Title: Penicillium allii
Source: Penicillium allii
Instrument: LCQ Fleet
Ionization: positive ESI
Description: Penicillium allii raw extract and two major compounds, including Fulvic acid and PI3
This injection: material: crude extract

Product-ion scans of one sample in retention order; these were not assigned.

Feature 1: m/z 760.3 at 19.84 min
267.1:4 269.1:25 271.0:2 285.1:30 298.9:5 325.1:9 341.2:5 355.2:100 358.8:24 371.2:88 373.1:6 429.3:34 445.3:41

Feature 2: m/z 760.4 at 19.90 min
267.2:5 269.0:20 271.1:2 285.1:27 299.0:4 325.2:6 341.1:5 355.3:92 358.4:5 359.1:22 371.2:100 373.0:6 429.3:38 445.3:46

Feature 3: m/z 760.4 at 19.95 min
267.1:5 269.1:25 271.1:2 285.0:31 298.9:5 325.1:6 341.2:5 355.2:96 359.0:26 371.1:100 372.9:6 429.3:39 445.3:44

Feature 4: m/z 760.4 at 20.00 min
267.1:5 269.0:25 285.1:31 298.9:4 325.1:8 341.2:4 355.2:100 358.9:31 371.1:97 372.9:6 429.3:38 445.2:45

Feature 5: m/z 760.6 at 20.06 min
267.1:4 269.1:23 285.0:28 299.0:3 325.1:6 341.1:6 355.2:100 359.0:26 371.2:98 373.0:4 429.3:38 445.2:38

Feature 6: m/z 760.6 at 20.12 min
267.0:4 269.1:23 271.1:3 285.0:30 299.0:4 325.2:5 341.1:4 355.2:100 358.9:21 371.1:99 373.0:4 429.3:34 445.3:34

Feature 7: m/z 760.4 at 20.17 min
267.2:3 269.0:23 285.1:25 299.1:5 325.2:6 341.2:4 355.3:100 358.4:3 359.1:20 371.2:92 373.0:4 429.2:37 445.3:36 447.2:2

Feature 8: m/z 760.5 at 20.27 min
267.1:5 269.1:24 285.1:28 298.8:4 325.2:5 341.2:5 355.3:100 358.3:2 359.0:18 371.2:90 373.2:5 429.3:31 445.2:33 447.0:2

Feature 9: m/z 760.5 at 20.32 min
267.1:6 269.1:26 271.0:2 285.1:33 299.0:4 325.2:7 341.2:4 355.2:100 358.5:5 359.1:15 371.2:96 373.0:7 429.2:33 445.3:30

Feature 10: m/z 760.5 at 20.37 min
241.1:2 267.2:6 269.1:27 271.1:3 285.0:33 299.0:5 325.1:5 341.2:5 355.3:100 358.8:17 371.2:97 373.0:4 429.2:32 445.2:31

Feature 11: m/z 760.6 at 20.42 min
267.2:5 269.0:22 285.1:29 298.9:5 325.1:4 341.3:4 355.2:100 358.9:19 371.2:89 372.9:4 429.2:34 445.2:23

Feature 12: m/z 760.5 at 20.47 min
223.1:2 240.9:2 267.1:5 269.0:26 285.1:28 299.0:5 325.1:4 341.2:3 355.2:100 358.8:19 371.2:87 373.0:4 429.3:33 445.3:20
